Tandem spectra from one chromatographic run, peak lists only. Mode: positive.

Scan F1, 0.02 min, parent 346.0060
302.0144 100
258.0319 35
112.1039 31
111.0854 30
97.0723 24
243.0020 20
95.0523 16
99.0831 13
101.9642 13
119.9878 11
147.9892 11
98.0795 10
346.0057 10
115.9576 9
303.0255 9
109.1364 8
96.9556 7
240.0319 7
113.1126 7
116.9889 7
139.9992 6
114.0408 6
301.8651 5
257.9148 3
304.9442 3
118.0184 3
301.7728 3
120.1405 2
208.9409 2
304.7573 2

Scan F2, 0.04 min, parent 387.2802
123.0712 100
109.0766 87
271.2034 67
355.1500 47
107.0418 43
111.0446 42
270.0022 42
323.8635 39
253.1822 38
336.9931 37
97.0602 34
279.7169 30
288.9385 28
334.9034 28
272.2739 25
288.8091 25
385.2476 23
316.9917 20
323.9923 19
369.8647 9
385.0163 6

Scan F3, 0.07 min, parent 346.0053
112.0967 100
302.0173 89
111.0892 47
258.0243 41
97.0694 21
113.1080 14
261.0240 13
114.0493 12
300.0858 11
99.9524 11
113.9551 11
260.1943 11
145.9817 11
303.0217 10
114.9591 10
299.0184 10
343.9778 9
226.0934 9
101.9580 8
259.7790 5
116.9607 4
112.9470 4
304.1113 3
304.2931 3

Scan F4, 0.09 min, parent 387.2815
387.2872 100
97.0658 35
109.0634 27
271.2010 22
289.2102 15
370.0172 12
111.0387 11
117.0603 10
98.0619 10
105.0625 9
133.1038 9
129.0602 9
334.0665 9
106.0794 8
101.0557 8
273.1718 8
342.7572 4
91.0702 4
193.8864 4
324.0305 3
366.9715 3
385.2780 3
337.7599 2

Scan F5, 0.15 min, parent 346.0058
302.0217 100
112.0938 53
111.1029 27
300.0220 24
101.9563 22
346.0099 22
98.0782 18
257.0301 18
99.0857 17
113.9588 15
261.0376 14
303.0381 14
259.0473 14
98.9676 13
318.3266 13
258.0406 13
335.8233 12
97.0652 12
96.0671 11
134.0020 9
143.9879 9
146.9531 9
113.1237 8
301.8572 6
113.0760 6
304.0519 5
112.0370 5
302.8284 4
100.9455 3
302.9400 2
304.2627 2

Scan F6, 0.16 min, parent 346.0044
112.0976 100
302.0229 77
303.0163 48
258.0347 40
111.0942 21
90.9430 14
132.9720 14
98.0700 13
130.9970 12
231.0005 11
116.9985 11
146.9806 11
284.8311 10
131.9850 10
284.2694 10
98.9745 9
134.0367 9
256.0352 9
97.0614 8
260.0195 7
168.0249 6
293.0427 5
301.6701 4
287.8280 4
301.8967 4
275.8863 2
303.9410 2

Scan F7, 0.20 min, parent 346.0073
302.0100 100
112.0931 46
258.0238 30
99.0877 25
95.0544 21
97.0734 21
111.0928 19
115.9656 14
303.0317 14
156.0928 13
146.9637 12
346.0045 12
113.1203 11
134.9575 10
154.0125 10
282.0365 10
127.9746 9
103.9560 8
260.0107 8
229.9980 8
100.9858 7
114.1082 7
114.9666 7
116.9420 7
301.7018 6
322.6540 6
301.8532 6
303.7296 6
136.0563 5
300.0208 4
259.7193 4
98.9586 3
245.3080 2
259.0386 2
302.3397 2
303.2205 2

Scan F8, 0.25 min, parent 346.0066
302.0217 100
303.0287 40
112.1054 39
258.0249 27
243.0056 18
300.0520 14
311.0963 13
99.0787 11
118.9590 11
149.0002 10
97.0709 10
127.9986 10
259.0294 9
113.1059 9
301.0416 9
270.1915 8
116.9850 7
100.9609 6
302.8255 6
271.2032 5
301.2299 4
299.0515 3
304.9315 3
159.9629 1

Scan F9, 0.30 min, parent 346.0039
302.0148 100
303.0155 47
112.0945 43
97.0737 20
113.1015 14
87.9957 11
98.0831 11
212.0319 11
258.0229 10
99.0824 9
95.0512 9
312.8621 9
230.0162 8
346.0069 7
257.0138 7
344.0047 6
260.0049 4
327.9429 4
312.2032 4
302.7184 3
303.1524 3
112.9348 2
257.7429 2
302.1695 2
136.1382 2

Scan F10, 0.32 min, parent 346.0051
302.0113 100
112.0946 41
97.0706 24
97.9635 18
99.0884 16
111.0881 14
303.0349 14
95.0577 11
116.9813 11
258.0270 10
98.0747 10
133.9856 10
97.0242 9
176.9787 8
164.9777 7
113.0995 7
99.9827 6
248.9970 6
100.0371 6
99.9473 6
113.9828 6
122.9685 6
343.0047 6
299.0395 5
344.0345 4
158.0073 4
303.7067 4
309.0490 4
142.8399 3
320.8503 3
300.0055 3
302.1515 2
302.7167 2
302.8883 2
111.9710 1
156.0780 1

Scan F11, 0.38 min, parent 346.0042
302.0193 100
111.0869 34
112.0942 30
303.0177 28
97.0697 23
115.9724 19
95.0544 15
98.0800 14
258.0341 11
127.9740 10
335.9714 10
256.0244 9
100.9498 9
158.9848 9
99.0873 8
110.9724 8
101.9541 7
164.9671 7
304.0201 6
245.2086 6
158.0241 6
277.0612 4
81.0402 4
117.9907 4
258.8244 3
312.9660 3
257.8004 3
310.3601 3
100.1009 2
119.9295 2
112.8922 1
260.2844 1
301.7712 1

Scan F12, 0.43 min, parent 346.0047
112.0954 100
302.0217 89
303.0291 40
111.0855 39
258.0128 35
97.0657 28
99.0915 24
114.9726 17
112.9668 15
111.9792 14
130.9674 12
327.3060 12
100.9564 11
142.9914 11
99.9508 11
144.9755 10
123.9464 10
95.0574 9
117.9804 9
101.9766 8
96.0579 7
270.9476 7
278.0156 7
302.8463 6
233.2305 5
186.1948 5
344.0864 5
340.2084 4
97.9696 3
304.1580 2
343.9180 2
301.7495 2
249.1285 2
258.2465 1

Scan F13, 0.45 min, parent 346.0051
302.0141 100
112.0957 42
99.0952 14
116.9778 13
258.0325 13
111.0860 12
95.0524 11
159.0188 8
133.9779 7
273.9861 7
303.0280 7
100.9457 7
307.3206 7
131.9534 7
114.1036 6
189.0451 6
151.9863 6
101.9669 5
132.9394 5
145.9850 4
96.9550 4
97.0741 4
99.9438 4
111.9437 2
258.7778 2
301.8307 2
258.2506 2
261.0294 2
344.0152 1

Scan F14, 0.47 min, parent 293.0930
114.0531 100
115.9551 40
132.0663 40
160.0648 36
133.9652 34
115.0536 31
118.8698 6

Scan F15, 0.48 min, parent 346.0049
302.0162 100
112.0972 88
111.0894 48
97.0692 46
99.0848 31
258.0320 29
115.9597 15
150.9987 15
113.1011 13
96.9552 13
300.0327 12
303.0151 12
346.0048 11
232.0297 11
261.0092 11
136.0567 10
165.9732 10
113.9643 10
284.0981 10
114.9379 10
183.9911 8
243.0622 6
311.0263 6
301.9089 5
113.0306 3
116.1535 3
300.2625 3
306.9542 3
302.2913 2
313.9364 1

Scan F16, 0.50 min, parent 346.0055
302.0140 100
97.0688 36
111.1071 28
115.9704 25
303.0182 24
346.0062 23
112.0919 18
113.1028 18
258.0181 15
112.9828 10
111.9821 10
131.0013 10
328.8545 9
304.0458 9
124.9749 8
255.1304 8
329.1782 7
95.0550 6
199.0395 6
260.8264 6
327.0674 6
303.2558 5
96.0594 5
99.0802 5
332.1120 4
303.8611 4
229.1079 3
95.0061 2
256.1416 2
207.1007 2

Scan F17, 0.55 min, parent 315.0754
313.2724 100
279.2246 97

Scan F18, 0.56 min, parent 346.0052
302.0185 100
112.0945 35
111.0840 26
258.0303 21
303.0181 21
131.9745 21
97.0695 19
346.0015 18
98.0731 14
84.9593 11
132.9729 11
99.0842 10
164.9619 10
168.9778 9
118.9476 9
189.0314 8
128.9446 7
115.9393 7
134.0027 7
113.9784 7
100.9618 5
257.8364 4
83.9639 4
114.9745 3
111.8783 2
302.2138 2

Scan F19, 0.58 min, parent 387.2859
289.2115 100
97.0640 89
271.1953 59
272.2079 50
129.0436 37
105.0723 36
109.0823 36
373.0322 33
108.0501 32
111.0456 32
355.0139 32
272.2952 30
341.2045 30
354.0168 28
254.1941 27
374.8820 23
311.1436 21
310.8146 21
370.2713 13
100.9653 12
344.8858 11
329.1100 10
97.9040 10
363.8472 10
271.0161 9
385.3117 7
292.8268 6

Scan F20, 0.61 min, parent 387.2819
387.2830 100
109.0563 44
119.0783 30
271.2025 25
123.0731 17
97.0638 15
363.2331 15
264.9756 14
337.0005 14
342.9140 14
276.2299 13
347.9136 13
372.8505 13
112.0906 11
342.0625 10
307.0215 8
168.9240 8
325.0558 8
271.7353 7
294.9232 7
108.0702 4
354.9899 4
349.4205 3
98.0583 2

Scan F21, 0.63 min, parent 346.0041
302.0195 100
112.0966 48
97.0740 24
258.0312 18
259.0308 15
303.0318 15
111.0868 11
132.9387 11
304.0086 10
95.0547 9
125.9522 8
127.9754 8
99.9338 8
117.0111 7
230.9886 6
284.9180 6
105.0249 5
301.8757 5
302.7199 5
141.9745 5
303.8279 5
300.9725 4
133.9871 4
301.7391 4
157.0913 3
303.2675 2
266.1566 1

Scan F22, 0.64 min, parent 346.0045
302.0184 100
112.0963 77
346.0021 71
97.0816 63
111.0884 26
99.0873 24
126.9514 22
156.9826 21
258.0321 20
99.9564 20
111.9864 19
115.9753 18
113.9603 16
173.9726 16
302.9477 15
304.0030 11
98.0521 7
309.2973 7
301.6759 6
103.9622 4
300.3308 3
258.7984 3
305.3062 3
197.2147 2
301.8701 2

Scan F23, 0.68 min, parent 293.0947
114.0491 100
293.0939 58
102.0516 28
132.0535 20
115.9568 17
131.9784 7
132.8305 4

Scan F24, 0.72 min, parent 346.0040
302.0184 100
112.0945 56
303.0171 24
258.0248 22
111.0929 11
304.0436 8
156.9965 8
98.9525 8
99.0896 8
114.9938 7
140.9778 7
97.0695 7
259.9996 6
139.9874 5
172.0250 5
308.6929 5
161.9802 4
134.1628 4
114.9238 3
253.0437 3
133.8953 3
301.7907 3
134.0174 2
302.7819 2

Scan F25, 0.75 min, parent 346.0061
302.0154 100
112.0966 81
97.0718 50
116.9842 23
258.0155 17
113.1067 16
303.0214 15
115.9723 14
131.9669 12
142.9801 12
95.0637 12
112.9827 12
217.0186 11
86.9694 10
96.0551 10
100.9692 10
145.9895 10
98.0715 10
130.9880 10
151.0042 9
157.0134 9
99.0878 9
257.0419 8
295.9414 7
257.7568 7
303.7524 6
112.9329 5
111.9880 4
169.0065 3
305.1970 3
301.8535 3
332.7804 3
100.0845 2

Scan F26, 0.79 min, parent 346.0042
302.0188 100
112.1059 40
97.0728 33
111.0825 25
258.0222 19
96.0652 11
259.0371 11
131.0018 10
133.9840 9
101.9598 9
100.0924 9
132.9796 8
175.0194 8
230.0410 8
301.0619 8
302.8762 7
115.9738 7
300.9681 7
328.1897 7
100.9640 6
98.9799 6
158.0142 6
99.0819 6
303.0247 6
112.9542 6
304.0480 4
319.0513 4
110.8647 3
300.0142 3
113.0974 2
302.2172 2

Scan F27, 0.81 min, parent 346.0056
302.0197 100
112.0966 90
97.0746 69
258.0222 31
303.0278 28
132.0044 21
130.9956 18
125.9837 18
120.9526 16
136.0833 16
156.0010 15
96.0614 15
95.0776 14
113.1119 14
172.0085 13
84.9512 13
259.0274 13
301.0088 13
114.9613 13
111.0846 12
99.0815 9
186.0393 9
303.9384 8
98.0772 7
131.9337 4
256.7255 3
300.3156 3
244.9986 2

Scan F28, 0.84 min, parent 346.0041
302.0155 100
303.0227 77
112.1011 41
111.0889 37
346.0022 35
97.0734 23
113.1053 23
128.9619 17
145.9918 17
258.0423 15
114.9902 14
279.1334 13
117.9894 12
259.0251 12
99.9779 11
300.0657 10
284.0158 9
287.0514 8
199.0087 8
99.0816 7
111.9748 7
101.0320 5
311.0460 2

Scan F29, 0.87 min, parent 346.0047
302.0253 100
112.0992 75
97.0660 38
258.0188 38
346.0043 31
259.0421 17
303.0254 16
111.0865 12
134.0116 12
127.9847 10
172.0240 10
99.0811 9
274.1062 9
114.9663 9
277.0401 9
302.7686 9
171.0256 7
263.9729 6
242.7623 6
300.3250 5
117.1325 4
303.3539 4
336.9920 4
301.8854 4
310.8899 4
301.7020 3

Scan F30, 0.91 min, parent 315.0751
315.0744 100
125.0845 42
98.0754 40
271.0424 25
312.3466 17
313.3834 6
299.0699 4

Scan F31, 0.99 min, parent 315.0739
110.0657 100
116.9859 100
240.2325 75
237.2643 17

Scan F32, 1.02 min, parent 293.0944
160.0530 100
132.0604 82
114.0519 68
105.0579 36
102.0427 24
133.0514 24

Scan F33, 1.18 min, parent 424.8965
288.9181 100
98.9100 18
302.9449 18
96.9214 17
381.0033 16
416.8638 15
287.9734 13
158.9631 12
106.9457 12
296.8721 12
114.8886 11
256.9063 11
129.1623 10
321.7550 10
374.8740 10
311.9190 10
423.3069 10
369.1309 9
369.0305 9
376.9256 8
396.9433 8
352.8927 7
353.1523 7
388.9669 7
379.0168 3
115.8905 3
269.9572 3
326.7630 2
291.2447 2
247.8587 2
302.7555 2

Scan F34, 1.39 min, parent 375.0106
375.0108 100
112.8953 12
96.9160 9
331.0428 8
114.8872 7
287.0545 5
278.9688 5
116.8850 4
285.0266 4
338.9901 4
303.0381 3
285.1391 3
331.9614 3
305.0667 3
315.0737 3
331.8084 3
281.9282 3
301.0205 3
356.9796 3
140.9003 2
254.9005 2
329.3358 1
287.2517 1
372.9055 1
172.0867 1
197.1902 1
191.8914 1

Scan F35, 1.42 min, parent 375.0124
375.0155 100
331.0591 9
333.0121 7
305.0571 6
303.0404 5
341.0054 5
285.0287 4
269.9235 4
317.0726 4
318.9851 3
349.0294 3
328.9661 3
96.0117 3
114.8867 3
339.9835 3
134.9950 3
301.0230 3
339.0143 3
332.0569 2
372.9854 2
256.9951 2
242.0824 2
286.0950 2
258.8213 2
304.0441 2
279.8773 2
357.0052 2
314.9382 2
372.8433 1
186.2159 1
316.9014 1
362.0936 1
150.9667 1
333.6909 1

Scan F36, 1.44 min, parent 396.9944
359.0449 100
337.0580 46
360.0463 23
353.0215 10
98.9156 6
361.0494 6
117.9747 5
338.0834 5
396.9954 5
166.9399 5
256.9641 4
371.0431 4
103.9809 4
178.0289 4
188.9207 4
302.0447 4
360.7976 4
280.0763 4
394.9999 4
150.9781 4
131.9985 3
341.0340 3
315.0736 3
255.0392 3
336.8408 3
118.9944 3
269.1402 3
359.8105 2
287.0561 2
395.3419 2
270.0522 2
362.9939 2
360.2657 2
362.0585 2
357.1870 2
287.8455 2

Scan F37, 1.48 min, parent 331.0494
331.0504 100
287.0377 17
269.0403 11
310.0722 7
305.0659 7
105.0024 4
288.1553 3
253.9979 2
305.1781 2
125.1032 2
294.9720 2
251.0301 2
295.9188 2
286.7961 2
304.8774 1
296.0077 1
273.0717 1
288.0360 1

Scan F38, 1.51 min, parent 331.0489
331.0504 100
287.0571 7
109.0837 2
182.0539 2
316.0650 2
306.0723 2
109.9897 2
119.9917 2
139.0149 2
207.0483 2
305.1669 2
303.0445 2
260.0549 1
224.9072 1
305.0533 1
290.0439 1
291.0201 1
329.2075 1
287.9599 1
269.0504 1
261.0248 1
286.0719 1
279.7295 1
287.8278 1

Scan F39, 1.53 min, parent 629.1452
337.0598 100
315.0776 12
338.0615 11
279.0504 6
316.0800 3
339.0654 3
629.1475 3
412.9695 2
132.0003 2

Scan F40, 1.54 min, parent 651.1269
315.0795 100
359.0404 60
651.1312 24
316.0752 16
269.0450 13
360.0424 10
301.0477 5
337.0637 5
257.0521 2
353.0481 2
403.0079 2
317.0701 2
287.0507 2
318.0812 2
403.9886 1
397.0089 1
357.0147 1
354.0280 1
361.0394 1
283.0071 1
271.0528 1
255.0311 1
313.0312 1
471.1629 1
302.0394 1
315.6892 1

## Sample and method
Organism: Homo sapiens
Instrument: micrOTOF-Q II
Dataset: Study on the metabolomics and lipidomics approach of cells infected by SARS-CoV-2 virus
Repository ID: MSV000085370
